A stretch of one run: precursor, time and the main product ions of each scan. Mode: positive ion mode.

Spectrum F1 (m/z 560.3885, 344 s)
# large (>33%)
560.395
# medium (8-33%)
85.031 109.100 115.042 129.066 163.041 175.037 178.066 196.137 207.063 207.150 209.081 223.105 253.171 289.060 323.121 344.157 398.183 398.333 410.210 558.223 558.371

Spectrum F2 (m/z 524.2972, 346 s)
# large (>33%)
398.339 399.344
# medium (8-33%)
129.055 145.048 146.084 163.065 188.067 205.135 211.071 225.079 282.152 306.114 324.125 334.122 349.153 351.266 427.105 445.742 446.258 455.236 477.206 521.281

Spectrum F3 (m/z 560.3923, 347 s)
# large (>33%)
558.376 560.393
# medium (8-33%)
147.041 324.159 398.341 399.340 472.863
# small (<8%)
91.049 99.045 120.045 167.105 174.080 183.130 203.116 280.130 349.688 385.669 396.171 421.323 489.806 508.211 558.270

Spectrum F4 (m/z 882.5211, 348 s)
# large (>33%)
882.519
# medium (8-33%)
373.136
# small (<8%)
114.109 120.056 135.078 145.033 163.058 197.068 265.116 293.090 322.093 400.156 484.216 564.225 606.105 656.204 671.738 726.349 729.960 747.796 812.358 866.508

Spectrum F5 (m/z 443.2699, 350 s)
# large (>33%)
398.341 399.345
# small (<8%)
129.054 400.348

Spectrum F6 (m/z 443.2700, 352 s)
# large (>33%)
398.342 399.345
# medium (8-33%)
400.349
# small (<8%)
85.028 129.055

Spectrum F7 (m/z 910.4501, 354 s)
# large (>33%)
145.049 163.060 227.200 325.112
# medium (8-33%)
97.025 127.037 164.065 191.184 209.186 228.206 290.106 293.102 326.109 895.261
# small (<8%)
97.049 205.064 245.217 327.666 674.369 739.928 750.904 908.358

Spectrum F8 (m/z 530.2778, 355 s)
# large (>33%)
398.341 399.343
# medium (8-33%)
129.014 139.002 145.050 147.042 157.016 175.023 222.072 400.358
# small (<8%)
97.029 111.002 127.037 160.043 193.031 245.105 273.062 293.100 301.060 337.120 407.141 487.776

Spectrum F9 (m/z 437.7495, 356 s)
# large (>33%)
398.338 399.342 400.357
# medium (8-33%)
59.897 85.027 98.098 109.033 127.038 129.051 132.079 147.039 153.052 165.057 177.064 197.071 217.131 262.092 275.132 276.112 280.135 382.122 420.148

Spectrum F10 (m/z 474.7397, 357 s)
# large (>33%)
398.341
# medium (8-33%)
98.985 111.043 127.039 176.994 227.032 243.025 399.347
# small (<8%)
129.057 164.995

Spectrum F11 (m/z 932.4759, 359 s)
# large (>33%)
317.065 932.472
# small (<8%)
111.073 191.093 272.152 318.067 319.073 358.066 380.327 443.171 461.150 479.111 480.174 593.261 630.923 706.457 707.463 708.451 771.209 772.321 786.413 834.479

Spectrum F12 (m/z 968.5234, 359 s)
# large (>33%)
964.532 968.525
# medium (8-33%)
145.049 147.038 216.056 315.207 317.066 357.119 417.698 494.203 561.256 589.212 644.228 650.714 674.254 823.284 850.065 952.407 964.176 965.383 965.549 966.540

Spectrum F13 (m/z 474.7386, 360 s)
# large (>33%)
398.343 399.347
# medium (8-33%)
83.050 87.039 97.026 98.104 98.983 109.027 111.043 127.034 127.111 136.076 152.995 159.124 164.994 176.109 181.037 191.003 209.019 227.025 243.030 381.191

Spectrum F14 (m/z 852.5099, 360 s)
# large (>33%)
852.508
# medium (8-33%)
850.490
# small (<8%)
129.109 290.124 315.197 325.112 339.149 496.186 825.331

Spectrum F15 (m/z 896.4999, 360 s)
# large (>33%)
896.499
# small (<8%)
112.086 127.039 135.120 145.049 151.081 191.132 238.065 268.079 275.105 289.023 326.716 378.289 519.230 633.934 673.827 742.401 864.363 878.013 892.495 893.377 893.514

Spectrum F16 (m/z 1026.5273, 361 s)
# large (>33%)
1026.526
# medium (8-33%)
142.038 147.047 152.075 163.044 283.054 291.214 294.123 295.044 301.151 414.255 451.238 518.216 529.159 604.261 638.050 797.247 849.392 1005.785 1023.502 1023.971 1024.490

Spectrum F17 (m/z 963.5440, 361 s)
# large (>33%)
963.538
# medium (8-33%)
317.067 338.154 397.175 420.142 591.194 658.819
# small (<8%)
137.058 151.042 219.209 223.068 325.980 389.132 424.189 430.218 433.139 538.227 563.189 592.578 661.517 788.814 823.338

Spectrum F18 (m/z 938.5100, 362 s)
# large (>33%)
938.512
# medium (8-33%)
894.509
# small (<8%)
111.046 189.078 241.143 261.085 317.060 318.067 320.081 332.090 398.332 436.194 497.201 530.977 578.218 695.790 753.211 872.408 895.509 896.485 935.550 936.338

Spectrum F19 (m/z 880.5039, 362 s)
# large (>33%)
880.509
# small (<8%)
101.072 127.037 129.069 147.048 176.093 187.156 317.062 406.161 539.284 544.190 545.234 590.262 622.254 665.943 728.259 730.675 745.759 767.255 798.432 855.256 878.505

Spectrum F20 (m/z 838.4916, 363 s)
# large (>33%)
838.498
# small (<8%)
138.059 139.038 145.055 147.043 162.074 167.029 174.077 175.118 185.092 216.079 218.079 280.264 293.103 317.060 384.288 393.202 409.177 452.075 542.294 614.293 836.264

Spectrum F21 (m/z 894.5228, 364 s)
# large (>33%)
894.523
# medium (8-33%)
227.198
# small (<8%)
85.027 85.055 85.104 91.045 97.035 109.062 145.054 163.055 192.062 203.114 275.097 299.167 325.115 369.244 467.711 532.783 624.184 859.299 890.982 892.507

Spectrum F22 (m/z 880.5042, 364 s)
# large (>33%)
880.507
# small (<8%)
103.051 121.102 129.100 135.118 183.063 187.077 228.085 236.112 353.144 387.083 493.381 545.206 546.260 627.846 791.413 807.283 828.470 830.474 852.505 853.782 878.484

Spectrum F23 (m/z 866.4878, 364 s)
# large (>33%)
864.512 866.497
# medium (8-33%)
86.063 105.071 315.185 444.145 573.151 794.750 823.167
# small (<8%)
186.053 190.090 274.993 317.070 341.052 345.154 382.679 434.178 494.199 602.527 636.555 846.573 863.790

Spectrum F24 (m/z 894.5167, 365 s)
# large (>33%)
894.520
# small (<8%)
145.049 147.044 163.057 165.070 195.066 209.208 227.198 365.117 390.257 391.263 434.095 447.226 697.310 770.211 880.628 883.850 886.226 889.219 890.294 892.367 892.504

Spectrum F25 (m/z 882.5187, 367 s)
# large (>33%)
882.524
# medium (8-33%)
880.507
# small (<8%)
147.040 184.127 245.134 279.121 303.156 317.071 318.087 318.151 364.100 431.134 455.226 501.177 583.283 602.271 683.306 765.242 781.777 797.747 806.340 880.350

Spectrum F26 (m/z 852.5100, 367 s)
# large (>33%)
850.493 852.507
# small (<8%)
137.080 147.044 208.116 290.137 300.248 359.185 460.196 530.753

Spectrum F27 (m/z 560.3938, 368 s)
# large (>33%)
560.393
# medium (8-33%)
97.030 114.054 123.064 147.048 160.096 185.100 191.113 221.092 263.071 273.088 273.236 280.095 309.109 327.152 336.151 344.240 356.176 385.201 442.245 446.243 536.112

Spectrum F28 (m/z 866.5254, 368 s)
# large (>33%)
866.526
# small (<8%)
99.060 147.041 185.095 190.084 249.129 293.100 367.177 377.142 555.239 563.563 564.672 573.062 609.273 625.234 632.254 743.464 743.980 790.311 857.631 864.376 864.516

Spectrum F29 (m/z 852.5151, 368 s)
# large (>33%)
850.489 852.516
# small (<8%)
86.100 129.012 147.043 203.113 220.131 230.113 331.082 335.665 412.216 417.321 457.316 468.146 518.937 527.186 563.216 576.723 674.365 701.777 755.708 849.504

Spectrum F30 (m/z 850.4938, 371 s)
# large (>33%)
850.487
# small (<8%)
84.956 97.027 107.964 164.075 187.063 227.206 233.091 236.111 293.100 344.088 367.164 405.187 409.260 440.907 464.173 467.168 479.179 587.964 675.225 732.981 783.967

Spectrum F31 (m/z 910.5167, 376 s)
# large (>33%)
910.510
# small (<8%)
112.075 127.035 130.053 147.083 159.088 163.035 192.109 207.068 220.093 254.169 290.091 328.069 384.127 399.164 409.763 535.113 573.232 587.593 724.416 832.831 907.430

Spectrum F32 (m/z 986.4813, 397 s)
# large (>33%)
145.049 163.059 325.113
# medium (8-33%)
85.030 127.038 289.092 303.230 868.236
# small (<8%)
103.043 123.041 123.110 146.055 149.130 162.135 164.070 164.932 257.235 271.084 326.117 487.187 762.383 815.176

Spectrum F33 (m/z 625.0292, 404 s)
# large (>33%)
622.028 623.031
# medium (8-33%)
477.989 540.005
# small (<8%)
393.968 475.995 541.008 558.012

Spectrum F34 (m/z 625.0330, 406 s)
# large (>33%)
622.028 623.032
# medium (8-33%)
477.993 540.007
# small (<8%)
393.973 455.990 475.990 541.005 558.016

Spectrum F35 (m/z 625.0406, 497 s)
# large (>33%)
622.028 623.032
# medium (8-33%)
540.006
# small (<8%)
413.975 475.994 477.988 541.007 558.010

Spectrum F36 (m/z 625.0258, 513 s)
# large (>33%)
622.029 623.031
# medium (8-33%)
477.986 540.003
# small (<8%)
351.962 393.972 413.975 475.989 541.011 558.019

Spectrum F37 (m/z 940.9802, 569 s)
# large (>33%)
324.129 664.620 665.629 760.177
# medium (8-33%)
97.025 109.100 123.079 127.038 138.056 144.063 162.076 204.084 261.036 288.130 298.262 325.133 326.167 487.176 666.634 712.923 922.244 923.233

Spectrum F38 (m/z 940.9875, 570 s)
# large (>33%)
162.076 324.129 486.181 664.626 665.635 922.249
# medium (8-33%)
85.030 97.031 144.063 145.049 151.042 162.125 168.078 261.041 280.277 298.276 325.132 598.144 618.230 666.627 760.197 923.286

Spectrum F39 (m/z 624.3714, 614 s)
# large (>33%)
622.028
# medium (8-33%)
477.987 540.007
# small (<8%)
331.953 393.966 413.975 415.971 475.991 541.007 558.016

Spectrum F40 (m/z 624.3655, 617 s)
# large (>33%)
622.029
# medium (8-33%)
540.006
# small (<8%)
393.972 413.979 455.987 475.994 477.989 558.016

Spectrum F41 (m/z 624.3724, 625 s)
# large (>33%)
622.029
# medium (8-33%)
477.989 540.007
# small (<8%)
393.970 415.975 475.995 558.014

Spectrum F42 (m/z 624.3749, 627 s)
# large (>33%)
622.027
# medium (8-33%)
540.006
# small (<8%)
331.953 393.975 413.977 455.990 475.998 477.987 541.010 558.017

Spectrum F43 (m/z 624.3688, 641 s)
# large (>33%)
622.030
# medium (8-33%)
477.992 540.005 558.022
# small (<8%)
331.951 393.970 415.969 475.992

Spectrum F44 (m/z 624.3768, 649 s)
# large (>33%)
622.029
# medium (8-33%)
540.005
# small (<8%)
331.950 415.975 475.993 477.988 558.013

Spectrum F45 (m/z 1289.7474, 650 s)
# large (>33%)
650.605 651.616
# medium (8-33%)
115.031 138.052 157.049 163.053 168.061 186.076 204.092 245.081 254.105 298.278 299.276 325.115 330.114 406.786 633.585 651.719 652.636 983.423 1046.676 1093.545

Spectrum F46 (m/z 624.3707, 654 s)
# large (>33%)
622.030
# medium (8-33%)
540.009
# small (<8%)
393.970 455.987 475.995 477.989 558.017

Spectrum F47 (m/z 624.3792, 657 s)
# large (>33%)
622.029
# medium (8-33%)
540.007
# small (<8%)
393.970 475.991 477.989 558.016

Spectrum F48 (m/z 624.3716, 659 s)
# large (>33%)
622.031
# medium (8-33%)
477.991 540.007
# small (<8%)
393.968 413.977 558.016

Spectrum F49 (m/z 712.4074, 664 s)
# large (>33%)
162.074 261.037 664.622 665.625
# medium (8-33%)
86.064 90.977 91.053 98.994 121.093 126.055 144.068 154.980 163.083 250.250 251.251 263.246 280.265 298.274 306.114 598.143 646.607 665.668

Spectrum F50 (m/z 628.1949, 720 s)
# large (>33%)
223.063 225.043 281.051 285.012 355.070 356.067
# medium (8-33%)
149.048 224.061 266.999 267.997 282.052 286.008 287.000 299.061 300.064 301.057 341.014 357.070 359.029 371.104 373.086 429.082

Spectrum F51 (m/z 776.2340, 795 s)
# large (>33%)
223.063 266.994 299.061 355.073 359.026 371.099
# medium (8-33%)
147.075 167.058 224.068 225.044 281.052 282.049 285.012 297.084 341.029 342.023 356.070 360.014 360.045 373.094 429.084 430.088

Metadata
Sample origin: Solanum tuberosum
Instrument: maXis Impact
Preparation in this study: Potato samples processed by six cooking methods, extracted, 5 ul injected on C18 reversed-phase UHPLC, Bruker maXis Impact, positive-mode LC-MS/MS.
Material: potato tuber
Treatment: Chips
Method: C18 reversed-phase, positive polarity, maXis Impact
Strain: All Blue
Flesh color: Purple
Title: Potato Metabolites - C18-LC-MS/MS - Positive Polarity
